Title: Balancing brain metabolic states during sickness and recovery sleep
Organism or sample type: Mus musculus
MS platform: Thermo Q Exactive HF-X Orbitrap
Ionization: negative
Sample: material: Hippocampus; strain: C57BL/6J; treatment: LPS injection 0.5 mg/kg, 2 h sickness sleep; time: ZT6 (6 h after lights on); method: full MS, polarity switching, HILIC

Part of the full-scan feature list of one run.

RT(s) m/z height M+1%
1182 194.906 3.1e6 -
1182 129.092 2.4e6 -
1182 351.311 7.4e5 7
1184 95.980 4.3e5 -
1185 101.061 4.3e6 -
1185 87.045 3.3e6 -
1185 73.029 2.2e6 -
1185 112.985 7.4e5 -
1188 115.076 4.6e6 -
1188 283.264 1.8e6 -
1190 117.929 7.1e5 -
1190 76.970 3.9e5 -
1190 96.977 2.9e5 -
1192 101.061 4.5e6 -
1192 138.020 3.4e6 -
1193 96.970 1.9e6 -
1193 78.959 5.3e5 -
1193 233.872 5.3e5 -
1194 157.123 4.4e6 -
1194 93.034 3.8e6 -
1194 87.045 3.4e6 -
1194 129.092 2.5e6 -
1194 166.994 1.2e6 3
1194 84.009 1.1e6 -
1195 174.041 2.1e6 -
1196 115.076 4.5e6 -
1196 112.986 7.4e5 -
1197 93.034 3.8e6 -
1197 143.108 3.3e6 -
1198 101.061 4.5e6 -
1198 84.009 1.2e6 -
1198 133.014 5.4e5 -
1200 174.957 1.1e6 -
1202 96.970 1.8e6 -
1205 152.035 5.2e5 -
1207 93.035 3.6e6 -
1208 151.040 6.4e5 -
1209 157.123 4.6e6 -
1209 121.029 4.3e6 -
1209 93.034 3.9e6 -
1209 138.020 3.6e6 -
1209 73.029 2.1e6 -
1209 166.994 1.1e6 -
1209 115.040 9.8e5 -
1212 112.986 7.5e5 -
1212 78.959 4.5e5 -
1213 143.108 3.3e6 -
1213 101.024 6.4e5 -
1217 116.928 4.0e6 -
1217 255.233 2.4e6 -
1217 134.047 5.7e5 -
1218 138.020 3.5e6 -
1220 143.108 3.3e6 -
1222 73.029 2.2e6 -
1224 112.052 1.5e6 -
1225 96.970 1.7e6 -
1226 87.045 3.3e6 -
1226 106.041 1.5e6 -
1228 121.029 4.2e6 -
1230 87.045 3.4e6 -
1230 116.928 3.1e6 -
1232 89.024 1.1e6 -
1232 151.040 6.5e5 -
1233 93.034 3.9e6 -
1233 138.020 3.5e6 -
1233 143.108 3.2e6 -
1233 171.139 1.7e6 -
1235 255.233 2.8e6 -
1238 121.029 4.0e6 -
1241 174.041 2.6e6 -
1241 129.092 2.5e6 -
1241 151.040 6.7e5 -
1241 105.056 4.9e5 -
1243 101.061 4.4e6 -
1243 166.994 1.2e6 -
1245 143.108 3.2e6 -
1246 112.986 7.9e5 -
1247 93.034 3.6e6 -
1247 106.041 3.6e6 5
1247 138.020 3.4e6 -
1247 109.041 8.7e5 -
1247 91.030 4.8e5 -
1247 132.057 3.7e5 -
1248 107.036 4.6e5 -
1255 255.233 3.0e6 -
1255 166.054 3.0e6 -
1255 283.264 2.1e6 -
1255 114.936 2.6e5 -
1257 121.029 4.2e6 -
1257 93.035 3.6e6 -
1257 85.029 6.9e5 -
1258 174.041 2.5e6 -
1258 106.041 1.6e6 -
1258 102.064 2.8e5 -
1261 91.030 3.5e5 -
1266 101.061 4.5e6 -
1266 121.029 4.2e6 -
1266 93.034 3.7e6 -
1266 87.045 3.4e6 -
1266 138.020 3.4e6 -
1266 143.108 3.3e6 -
1266 255.233 3.1e6 -
1266 73.029 2.1e6 -
1266 166.994 1.0e6 -
1268 96.970 1.6e6 -
1268 115.040 9.8e5 -
1268 112.985 8.9e5 -
1269 101.061 4.5e6 -
1269 157.123 4.4e6 -
1269 283.264 2.2e6 -
1269 78.959 4.1e5 -
1270 73.029 2.2e6 -
1271 109.041 1.8e6 -
1271 83.025 1.5e6 -
1271 107.036 1.3e6 -
1271 84.009 1.2e6 -
1271 91.030 1.0e6 -
1271 132.057 9.1e5 -
1271 85.029 7.4e5 -
1271 145.052 6.5e5 -
1271 136.051 5.6e5 -
1271 163.062 5.6e5 -
1271 120.057 5.5e5 -
1271 130.041 4.9e5 -
1271 82.041 4.9e5 -
1271 148.052 4.8e5 -
1271 110.036 4.6e5 -
1271 107.044 4.6e5 8
1271 105.046 4.3e5 -
1271 121.052 4.1e5 -
1271 111.056 4.1e5 -
1271 133.052 4.0e5 -
1271 134.036 3.8e5 -
1271 122.036 3.3e5 -
1271 118.041 3.3e5 -
1271 150.067 3.2e5 -
1271 147.068 3.2e5 -
1271 81.046 2.9e5 -
1271 108.020 2.8e5 -
1271 95.025 2.8e5 -
1271 157.052 2.7e5 -
1271 138.067 2.6e5 -
1273 87.045 3.6e6 -
1274 174.041 2.5e6 -
1276 128.035 4.2e6 -
1276 112.052 1.2e6 -
1278 121.029 4.3e6 -
1279 128.035 4.3e6 -
1279 96.970 1.6e6 -
1279 105.056 5.1e5 -
1284 84.009 1.1e6 -
1286 128.035 4.3e6 -
1286 87.045 3.5e6 -
1288 121.029 4.1e6 -
1288 138.020 3.3e6 -
1289 85.029 8.8e5 -
1290 84.009 1.1e6 -
1292 106.041 3.2e6 -
1293 121.029 3.9e6 -
1296 174.041 2.3e6 -
1296 96.970 1.6e6 -
1297 101.061 4.5e6 -
1297 121.029 4.2e6 -
1297 128.035 4.1e6 -
1297 87.045 3.5e6 -
1297 84.009 1.2e6 -
1297 166.994 1.0e6 -
1299 143.108 3.2e6 -
1299 85.029 7.6e5 -
1299 76.970 3.2e5 -
1300 255.233 3.2e6 -
1300 283.264 2.2e6 -
1302 93.034 3.9e6 -
1302 83.025 1.2e6 -
1302 109.041 1.0e6 5
1302 107.036 6.0e5 -
1302 91.030 5.8e5 -
1302 132.057 5.0e5 -
1302 82.041 4.2e5 -
1302 136.051 3.8e5 -
1302 163.062 3.4e5 -
1302 145.052 3.2e5 -
1302 148.052 3.2e5 -
1302 120.057 2.9e5 -
1302 134.036 2.9e5 -
1302 107.044 2.8e5 15
1302 111.056 2.8e5 -
1303 138.020 3.4e6 -
1307 128.035 3.7e6 -
1307 87.045 3.5e6 -
1307 255.233 3.2e6 -
1309 121.029 4.1e6 -
1310 93.034 3.6e6 -
1312 121.029 4.1e6 -
1316 112.052 1.1e6 -
1319 83.025 8.3e5 -
1319 107.036 5.6e5 -
1319 91.030 4.7e5 -
1321 106.041 4.0e6 5
1321 128.035 3.7e6 -
1321 132.057 3.5e5 -
1323 138.020 3.5e6 -
1323 129.092 2.5e6 -
1323 84.009 1.3e6 -
1324 166.994 1.0e6 -
1324 85.029 7.5e5 -
1325 121.029 3.9e6 -
1326 91.022 4.6e6 -
1327 237.124 2.3e6 -
1327 283.264 2.1e6 -
1331 93.034 3.7e6 -
1331 106.041 2.6e6 -
1332 128.035 3.5e6 -
1332 174.041 2.1e6 -
1332 112.052 1.0e6 -
1333 115.076 4.6e6 -
1333 91.022 4.4e6 -
1333 129.092 2.6e6 -
1336 96.970 1.6e6 -
1338 121.029 4.1e6 -
1338 93.034 3.6e6 -
1338 87.045 3.4e6 -
1338 109.041 1.2e6 -
1338 166.994 1.1e6 -
1338 83.025 7.1e5 -
1338 91.030 5.3e5 -
1338 120.057 3.3e5 -
1338 110.036 3.3e5 -
1338 82.041 2.8e5 -
1341 93.035 3.6e6 -
1341 87.045 3.4e6 -
1342 107.036 1.8e6 -
1342 132.057 7.7e5 -
1342 163.062 6.5e5 -
1342 148.052 6.4e5 -
1342 121.052 6.2e5 -
1342 122.036 6.1e5 -
1342 134.036 5.8e5 -
1342 136.051 5.2e5 -
1342 145.052 4.9e5 -
1342 133.052 4.6e5 -
1342 131.036 4.0e5 -
1342 175.062 3.8e5 -
1342 124.051 3.8e5 -
1342 147.067 3.3e5 -
1342 108.020 3.3e5 -
1342 118.041 3.1e5 -
1342 150.067 3.0e5 -
1342 162.067 2.8e5 -
1342 107.025 2.7e5 -
1342 157.052 2.7e5 -
1342 149.047 2.7e5 -
1342 177.078 2.6e5 -
1344 101.061 4.2e6 -
1344 121.029 3.8e6 -
1346 91.022 4.5e6 -
1346 219.175 2.7e6 -
1346 89.024 1.5e6 -
1346 166.994 1.2e6 -
1347 166.054 4.6e6 -
1347 93.035 3.4e6 -
1347 143.108 3.1e6 -
1350 93.034 3.4e6 -
1354 91.022 4.5e6 -
1354 128.035 3.3e6 -
1354 112.052 1.0e6 -
1355 96.970 1.5e6 -
1355 84.009 1.1e6 -
1355 85.029 7.5e5 -
1357 101.061 4.3e6 -
1357 93.034 3.6e6 -
1357 138.020 3.3e6 -
1357 143.108 3.2e6 -
1357 76.970 3.2e5 -
1361 101.061 4.1e6 -
1361 107.036 6.1e5 -
1361 91.030 5.9e5 -
1361 132.057 5.5e5 -
1361 120.057 3.2e5 -
1361 105.046 3.0e5 -
1361 145.052 2.9e5 -
1361 136.051 2.8e5 -
1361 148.052 2.8e5 -
1361 121.052 2.7e5 -
1362 96.970 1.4e6 -
1364 87.045 3.4e6 -
1364 219.175 2.8e6 -
1364 166.994 1.2e6 -
1366 101.061 4.2e6 -
1366 93.034 3.5e6 -
1366 138.020 3.5e6 -
1366 143.108 3.2e6 -
1367 121.029 4.0e6 -
1367 152.035 4.8e5 9
1369 101.061 4.5e6 -
1369 87.045 3.4e6 -
1370 93.034 3.7e6 -
1370 143.108 3.1e6 -
1370 84.009 1.2e6 -
1371 121.029 4.2e6 -
1371 128.035 3.3e6 -
1373 138.020 3.5e6 -
1373 106.041 2.0e6 -
1373 174.041 1.9e6 -
1378 166.994 1.1e6 -
1378 107.036 7.6e5 -
1378 132.057 4.8e5 -
1378 163.062 4.1e5 -
1378 121.052 3.3e5 -
1378 145.052 3.1e5 -
1378 136.051 2.9e5 -
1379 85.029 7.6e5 -
1381 121.029 4.0e6 -
1381 93.034 3.7e6 -
1381 151.040 6.8e5 -
1382 101.061 4.4e6 -
1382 91.022 4.4e6 -
1382 152.035 4.8e5 -
1383 73.029 2.1e6 -
1383 171.139 1.5e6 -
1385 105.056 5.1e5 -
1386 128.035 3.0e6 -
1387 96.970 1.5e6 -
1388 106.041 2.7e6 -
1388 82.041 3.0e5 -
1389 76.970 3.0e5 -
1392 96.970 1.5e6 -
1393 101.061 4.3e6 -
1393 84.009 1.2e6 -
1393 83.025 7.8e5 -
1393 91.030 3.7e5 -
1395 115.076 4.4e6 -
1395 121.029 3.9e6 -
1395 166.994 9.5e5 -
1396 138.020 3.3e6 -
1396 143.108 2.9e6 -
1396 174.041 2.0e6 -
1397 115.076 4.6e6 -
1398 96.970 1.5e6 -
1400 93.034 3.4e6 -
1401 107.036 7.3e5 -
1401 132.057 3.2e5 -
1401 148.051 2.7e5 -
1402 255.233 3.1e6 -
1403 84.009 1.1e6 -
1405 96.970 1.4e6 -
1406 121.029 3.9e6 -
1406 106.041 2.0e6 -
1408 93.034 3.5e6 -
1408 138.020 3.5e6 -
1408 87.045 3.4e6 -
1413 101.061 4.1e6 -
1415 93.034 3.6e6 -
1415 143.108 3.0e6 -
1415 128.035 2.8e6 -
1415 174.041 1.8e6 -
1415 166.994 9.9e5 -
1416 73.029 2.1e6 -
1416 84.009 1.1e6 -
1416 152.035 4.7e5 -
1418 121.029 3.5e6 -
1419 128.035 2.9e6 -
1419 76.970 3.1e5 -
1420 121.029 3.8e6 -
1420 106.041 3.3e6 -
1420 174.041 2.0e6 -
1420 107.036 7.0e5 -
1420 132.057 4.9e5 -
1420 91.030 4.1e5 -
1420 120.057 2.8e5 -
1421 101.061 4.0e6 -
1421 138.020 3.4e6 -
1424 91.022 4.5e6 -
1424 101.061 4.3e6 -
1425 87.045 3.4e6 -
1425 143.108 3.1e6 -
1425 85.029 7.9e5 -
1426 166.994 1.1e6 -
1426 123.021 3.2e5 -
1427 106.041 8.5e5 -
1428 96.970 1.5e6 -
1433 107.036 5.0e5 -
1435 101.061 4.2e6 -
1436 73.029 2.0e6 -
1436 84.009 1.1e6 -
1440 101.061 4.3e6 -
1440 106.041 3.3e6 -
1440 132.057 4.0e5 -
1441 96.970 1.5e6 -
1441 152.035 5.0e5 -
1441 120.057 2.7e5 -
1442 93.035 3.3e6 -
1442 166.994 1.0e6 -
1447 91.022 4.3e6 -
1447 73.029 2.0e6 -
1448 93.034 3.6e6 -
1448 128.035 2.7e6 -
1448 84.009 1.2e6 -
1448 123.022 4.7e5 -
1449 87.045 3.5e6 -
